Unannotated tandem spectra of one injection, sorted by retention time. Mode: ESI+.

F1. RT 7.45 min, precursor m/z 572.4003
m/z	117.0909	175.1327	233.1718	313.1988	331.2096	389.2500	390.2528	447.2946	505.3326	563.3755
INTENSITY	64.8	60.3	35.6	31.3	43.5	91.8	32.6	100.0	66.0	42.3

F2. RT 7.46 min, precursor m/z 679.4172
m/z	219.1768	251.1271	267.1219	268.1216	269.1407	323.1865	324.1863	325.1890	677.4037	679.4166
INTENSITY	1.6	1.4	1.3	1.4	1.1	1.4	2.0	1.0	1.3	100.0

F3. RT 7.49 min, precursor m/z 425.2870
m/z	109.1021	133.1030	147.1154	155.0697	175.1491	203.1769	215.1789	217.1930	423.2702	425.2876
INTENSITY	9.8	13.1	12.8	10.8	9.8	10.6	15.6	9.8	10.9	100.0

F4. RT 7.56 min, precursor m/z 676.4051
m/z	260.1657	306.1712	337.0259	393.0873	525.1817	581.2411	582.2383	616.3815	637.2990	676.4064
INTENSITY	29.3	43.2	14.8	19.2	40.7	100.0	16.4	19.4	23.5	78.6

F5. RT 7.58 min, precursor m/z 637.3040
m/z	393.0899	493.2633	525.1824	551.2612	552.2736	553.2750	579.2596	581.2471	607.2558	635.2845
INTENSITY	13.1	13.3	12.6	20.8	100.0	23.7	15.5	15.7	17.6	28.3

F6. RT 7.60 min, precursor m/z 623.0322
m/z	393.9716	413.9756	415.9711	455.9878	475.9936	477.9890	536.2411	540.0057	558.0158	623.0316
INTENSITY	17.2	11.7	11.1	17.8	17.4	34.6	11.8	93.8	28.9	100.0

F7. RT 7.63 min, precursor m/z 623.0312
m/z	393.9718	413.9778	415.9725	455.9871	475.9935	477.9887	540.0063	541.0071	558.0153	623.0308
INTENSITY	23.9	13.1	12.4	20.5	20.2	42.9	100.0	11.3	36.0	99.9

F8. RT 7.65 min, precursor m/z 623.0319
m/z	393.9705	413.9756	415.9734	455.9874	475.9932	477.9888	540.0058	541.0071	558.0159	623.0316
INTENSITY	20.6	11.6	12.4	20.8	21.4	37.7	92.0	13.5	32.2	100.0

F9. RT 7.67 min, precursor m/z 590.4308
m/z	117.0904	157.1208	175.1334	233.1734	411.3627	412.3572	528.3286	530.3420	533.2549	588.3462
INTENSITY	100.0	64.6	90.6	77.1	82.5	29.8	30.7	75.4	50.5	68.0

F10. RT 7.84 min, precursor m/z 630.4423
m/z	117.0914	157.1212	175.1335	233.1756	313.1975	331.2070	389.2501	447.2907	505.3333	563.3774
INTENSITY	50.8	27.3	46.6	45.1	33.4	38.7	55.6	100.0	70.5	41.1

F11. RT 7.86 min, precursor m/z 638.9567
m/z	175.1330	233.1735	389.2518	447.2955	505.3366	563.3765	636.2895	636.4086	637.2620	637.4048
INTENSITY	41.9	49.0	69.8	93.6	71.7	50.5	100.0	57.4	58.2	48.1

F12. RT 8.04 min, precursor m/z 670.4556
m/z	175.1313	233.1734	331.2086	389.2497	447.2864	505.3337	563.3778	568.4224	569.4187	670.4552
INTENSITY	22.8	20.9	21.7	43.1	22.2	24.0	17.9	48.8	15.2	100.0

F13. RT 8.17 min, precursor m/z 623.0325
m/z	393.9712	413.9774	415.9698	455.9886	475.9952	477.9896	540.0057	541.0084	558.0167	623.0325
INTENSITY	21.9	13.0	15.0	17.5	19.0	40.1	90.0	11.1	37.8	100.0

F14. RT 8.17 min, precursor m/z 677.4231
m/z	247.1334	265.1450	293.1401	311.1503	505.2728	557.3726	617.4058	618.4052	675.3173	677.4227
INTENSITY	15.6	22.1	17.1	17.4	15.9	11.3	29.1	11.2	27.4	100.0

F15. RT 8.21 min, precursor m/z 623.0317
m/z	393.9718	413.9774	415.9716	455.9886	475.9961	477.9901	540.0059	541.0118	558.0164	623.0319
INTENSITY	19.3	13.0	13.7	22.5	21.5	38.2	93.7	12.6	34.8	100.0

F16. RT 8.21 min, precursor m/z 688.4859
m/z	117.0916	175.1327	233.1739	331.2130	389.2498	447.2921	505.3385	563.3696	621.4232	679.4586
INTENSITY	84.1	94.5	80.9	52.0	100.0	93.5	97.6	63.3	43.4	48.0

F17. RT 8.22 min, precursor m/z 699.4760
m/z	117.0918	175.1340	186.1238	368.2047	389.2496	447.2926	505.3308	563.3721	621.4221	699.4765
INTENSITY	25.5	17.5	14.0	14.1	34.6	32.2	19.1	21.0	17.5	100.0

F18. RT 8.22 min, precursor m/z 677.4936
m/z	175.1323	233.1756	264.1596	292.1542	310.1621	390.2372	674.4622	675.3276	675.4115	675.4667
INTENSITY	60.6	47.0	21.7	100.0	41.7	26.1	69.5	35.0	42.0	64.0

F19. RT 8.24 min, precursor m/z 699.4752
m/z	175.1331	233.1731	312.1460	389.2534	403.1093	447.2909	505.3358	563.3742	621.4226	699.4775
INTENSITY	38.4	26.9	27.1	50.6	23.3	44.3	25.8	33.3	23.5	100.0

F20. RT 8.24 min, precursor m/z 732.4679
m/z	260.1638	288.1571	306.1697	307.1740	324.1815	560.3187	620.3456	672.4428	673.4471	732.4650
INTENSITY	16.9	11.0	39.5	10.8	7.6	10.6	6.6	23.1	11.2	100.0

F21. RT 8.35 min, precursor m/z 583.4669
m/z	163.1102	190.1205	208.1326	218.1202	234.1103	236.1256	252.1206	254.1389	255.1405	278.1721
INTENSITY	10.4	24.3	21.6	10.0	19.6	31.3	26.5	100.0	9.2	9.2

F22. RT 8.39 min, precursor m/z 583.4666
m/z	132.1032	190.1218	210.1146	236.1278	237.1308	238.1077	239.1119	254.1408	256.1175	558.0125
INTENSITY	18.7	13.9	11.9	44.2	8.4	100.0	18.8	18.2	13.3	8.2

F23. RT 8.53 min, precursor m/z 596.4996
m/z	179.1177	197.1285	225.1229	243.1341	337.2474	355.2587	423.3625	467.3814	551.4419	552.4446
INTENSITY	29.6	30.6	100.0	35.7	65.0	67.1	30.7	47.2	60.4	29.1

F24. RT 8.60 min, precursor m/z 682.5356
m/z	223.1447	251.1397	269.1505	353.2090	381.2740	423.2849	465.3338	577.4561	578.4586	637.4772
INTENSITY	70.8	38.6	57.0	69.8	67.2	67.7	76.0	100.0	39.5	30.1

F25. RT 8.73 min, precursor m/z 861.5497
m/z	415.1752	416.1794	471.2375	472.2414	527.2994	528.3030	563.2263	581.2379	619.2896	675.3528
INTENSITY	100.0	24.2	83.0	25.5	75.9	23.7	18.5	13.6	13.8	12.7

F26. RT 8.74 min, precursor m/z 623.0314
m/z	393.9708	413.9781	415.9720	455.9869	475.9934	477.9900	540.0065	541.0089	558.0165	623.0317
INTENSITY	19.1	11.9	14.2	18.3	17.5	36.2	100.0	12.1	27.8	93.4

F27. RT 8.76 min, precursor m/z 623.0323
m/z	331.9533	393.9695	413.9760	415.9747	455.9865	475.9931	477.9897	540.0062	558.0175	623.0325
INTENSITY	11.4	25.6	18.1	13.7	21.6	24.6	41.2	100.0	35.2	97.6

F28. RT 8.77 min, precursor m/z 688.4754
m/z	251.0912	262.1442	308.1491	309.1534	516.3290	576.3506	628.4548	629.4567	686.4612	688.4763
INTENSITY	19.5	5.6	20.7	7.0	14.0	10.2	27.0	11.2	9.2	100.0

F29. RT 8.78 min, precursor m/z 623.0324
m/z	393.9702	413.9778	415.9736	455.9882	475.9946	477.9890	540.0071	541.0103	558.0170	623.0325
INTENSITY	19.0	13.6	10.1	22.3	23.1	30.2	88.8	10.5	29.2	100.0

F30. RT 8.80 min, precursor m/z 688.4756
m/z	244.1348	262.1439	290.1391	308.1499	516.3284	576.3535	628.4545	629.4576	686.4599	688.4753
INTENSITY	5.1	9.3	5.0	17.8	10.5	9.7	23.6	8.1	15.0	100.0

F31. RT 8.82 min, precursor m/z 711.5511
m/z	210.0744	238.0716	244.1353	290.1392	306.1352	308.1488	309.1524	368.2081	498.3446	610.4681
INTENSITY	9.6	10.6	11.3	21.5	9.7	100.0	12.0	20.8	11.3	19.3

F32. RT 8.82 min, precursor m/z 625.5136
m/z	262.1064	264.1223	282.1314	393.9674	477.9871	540.0053	541.0068	558.0131	622.0279	623.0322
INTENSITY	7.0	17.9	4.7	5.0	7.7	16.5	4.7	4.9	100.0	36.6

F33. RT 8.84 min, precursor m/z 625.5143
m/z	262.1063	264.1223	393.9700	475.9954	477.9908	540.0056	541.0111	558.0191	622.0291	623.0327
INTENSITY	5.2	14.5	4.0	4.2	8.5	15.6	4.5	6.0	100.0	31.8

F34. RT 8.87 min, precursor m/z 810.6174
m/z	305.1483	323.1634	379.2223	417.2763	421.2372	435.2863	491.3477	551.3735	705.5406	706.5455
INTENSITY	100.0	32.1	45.0	30.2	29.4	66.3	40.4	42.6	92.3	49.8

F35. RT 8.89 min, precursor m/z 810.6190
m/z	277.1523	305.1505	323.1605	379.2228	417.2734	435.2843	491.3467	551.3691	705.5419	706.5408
INTENSITY	39.9	100.0	58.3	58.4	36.0	66.6	64.1	57.1	64.5	39.6

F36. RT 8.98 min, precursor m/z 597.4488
m/z	175.0745	203.0669	221.0769	229.1648	239.0889	411.3612	412.3620	443.3523	487.3742	597.4473
INTENSITY	3.4	4.7	4.5	3.2	3.8	100.0	22.4	3.4	4.3	66.9

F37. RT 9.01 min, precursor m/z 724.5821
m/z	335.1966	336.1996	353.2055	377.2448	391.2609	465.3324	466.3322	595.4654	679.5237	680.5260
INTENSITY	100.0	21.6	16.4	11.6	11.3	44.6	15.8	11.1	19.4	11.6

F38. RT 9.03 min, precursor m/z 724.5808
m/z	276.2664	335.1958	336.1972	353.2082	377.2451	391.2577	465.3307	466.3332	595.4664	679.5195
INTENSITY	18.8	100.0	17.9	9.6	10.6	12.3	45.6	12.8	8.1	16.5

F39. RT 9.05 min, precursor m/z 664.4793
m/z	260.1294	278.1393	334.2010	380.2046	440.2278	492.3278	493.3303	552.3536	553.3561	664.4742
INTENSITY	16.8	22.3	16.9	24.5	43.5	25.3	13.8	79.6	22.2	100.0

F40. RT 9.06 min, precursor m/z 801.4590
m/z	237.1126	311.1159	472.1496	492.1749	533.2535	534.2579	592.2656	593.2739	594.2778	801.4561
INTENSITY	9.2	9.4	6.7	18.2	56.5	19.1	52.4	100.0	28.0	40.7

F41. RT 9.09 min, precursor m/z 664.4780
m/z	234.1494	278.1398	324.1447	380.2069	440.2302	492.3302	552.3528	553.3572	662.4941	664.4772
INTENSITY	16.5	30.0	12.7	28.7	28.3	18.9	69.9	18.7	27.7	100.0

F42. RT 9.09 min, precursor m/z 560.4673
m/z	95.0859	133.1011	161.1312	169.0912	177.0975	181.1257	199.1516	437.3728	543.4312	558.4275
INTENSITY	64.7	61.3	50.3	57.8	100.0	72.8	68.8	64.7	60.1	63.0

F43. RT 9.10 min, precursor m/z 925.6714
m/z	342.1688	360.1798	388.1772	406.1858	407.1875	424.1993	462.2437	480.2529	922.5656	925.6801
INTENSITY	12.7	9.6	27.8	100.0	20.4	11.4	20.9	10.0	9.1	12.5

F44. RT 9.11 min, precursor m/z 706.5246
m/z	181.1227	306.1325	324.1431	352.1411	370.1485	436.2691	482.2723	594.3986	595.4028	706.5221
INTENSITY	16.5	29.3	12.8	18.3	13.2	15.8	43.7	69.3	24.4	100.0

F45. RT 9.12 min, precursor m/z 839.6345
m/z	334.1628	360.1479	362.1588	363.1683	380.1711	381.1732	436.2343	492.2975	563.2198	839.6330
INTENSITY	17.9	18.8	100.0	17.2	80.6	14.6	62.4	14.4	15.2	17.1

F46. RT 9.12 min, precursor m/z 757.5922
m/z	294.1333	312.1447	350.1976	368.2068	424.2689	425.2726	442.2756	480.3320	498.3412	554.4008
INTENSITY	46.3	30.9	28.5	50.5	100.0	24.7	23.8	22.9	31.7	26.3

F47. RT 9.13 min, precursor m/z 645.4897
m/z	177.0880	178.0905	193.1194	265.1761	266.1806	309.2038	310.2019	337.2343	338.2364	469.3480
INTENSITY	100.0	8.3	33.5	16.8	2.4	18.7	3.4	17.2	3.0	6.3

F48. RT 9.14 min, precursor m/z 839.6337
m/z	316.1546	334.1685	338.1562	360.1393	362.1593	363.1634	380.1679	381.1749	436.2325	563.2263
INTENSITY	19.6	19.4	20.4	32.6	100.0	27.4	92.8	25.6	48.2	22.1

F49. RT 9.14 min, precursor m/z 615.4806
m/z	177.0879	178.0895	193.1187	194.1216	209.1491	309.2030	337.2340	338.2359	469.3491	470.3493
INTENSITY	100.0	9.8	38.4	4.8	2.5	16.4	22.0	4.2	8.6	3.6

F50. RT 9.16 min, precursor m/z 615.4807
m/z	177.0879	178.0895	193.1195	194.1224	265.1782	309.2027	337.2329	338.2365	469.3456	497.3799
INTENSITY	100.0	8.2	43.4	3.6	2.9	11.6	17.0	4.7	5.7	2.7

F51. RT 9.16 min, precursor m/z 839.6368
m/z	316.1566	334.1687	360.1431	362.1598	363.1631	378.1549	380.1701	381.1704	436.2329	839.6318
INTENSITY	21.2	12.8	12.3	100.0	18.7	14.1	58.8	20.8	29.8	18.6

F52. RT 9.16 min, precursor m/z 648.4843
m/z	177.0882	190.1226	193.1199	245.1186	286.1429	304.1559	322.1629	378.2250	406.2212	648.4785
INTENSITY	65.7	56.1	21.4	20.1	94.6	47.8	24.5	100.0	31.8	27.4

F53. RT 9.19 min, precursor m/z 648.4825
m/z	190.1222	245.1186	286.1440	304.1543	322.1656	360.2172	378.2278	379.2329	406.2219	412.3678
INTENSITY	46.7	21.6	100.0	48.8	19.7	17.5	73.1	15.2	44.5	17.4

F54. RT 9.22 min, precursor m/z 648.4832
m/z	190.1224	245.1188	276.1603	286.1440	304.1548	322.1643	350.1580	378.2271	434.2886	648.4824
INTENSITY	47.9	24.2	21.9	100.0	64.7	42.4	24.3	26.7	23.6	18.4

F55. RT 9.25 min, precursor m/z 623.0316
m/z	181.1226	301.1784	393.9690	415.9720	455.9857	475.9947	477.9905	540.0058	558.0151	623.0319
INTENSITY	17.5	15.0	23.3	16.5	28.1	24.7	39.0	100.0	29.0	99.7

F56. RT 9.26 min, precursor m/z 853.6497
m/z	288.1586	306.1714	332.1482	334.1641	335.1674	350.1617	352.1768	464.2974	519.3430	853.6559
INTENSITY	13.4	14.8	25.4	100.0	16.5	10.7	38.4	14.2	9.4	13.7

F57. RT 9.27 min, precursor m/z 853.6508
m/z	306.1696	316.1548	332.1461	334.1641	335.1699	350.1630	352.1742	353.1796	519.3437	853.6413
INTENSITY	17.4	25.8	18.8	97.2	24.7	18.4	100.0	15.8	19.7	23.7

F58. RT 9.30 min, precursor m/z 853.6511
m/z	288.1608	306.1679	316.1539	332.1495	334.1655	335.1710	350.1605	352.1756	353.1780	853.6501
INTENSITY	15.4	23.3	15.7	14.1	85.2	13.6	9.6	100.0	22.9	20.8

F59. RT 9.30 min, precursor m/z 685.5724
m/z	156.0656	181.1225	184.0599	202.0703	268.1894	296.1862	314.1952	398.3275	426.3221	427.3243
INTENSITY	77.0	24.4	40.9	100.0	57.7	47.3	81.5	29.6	51.4	21.1

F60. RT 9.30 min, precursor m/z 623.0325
m/z	393.9684	413.9742	415.9734	455.9872	475.9915	477.9873	540.0059	541.0097	558.0150	623.0326
INTENSITY	26.3	11.7	17.2	19.7	26.3	37.6	100.0	13.3	29.7	93.3

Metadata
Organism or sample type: Atta texana
Instrument: maXis
Run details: material: fungus garden; extract: dichloromethane-methanol (2:1); method: C18 reversed phase LC, maXis Q-TOF, ESI positive; setting: fungus garden layer D
Dataset: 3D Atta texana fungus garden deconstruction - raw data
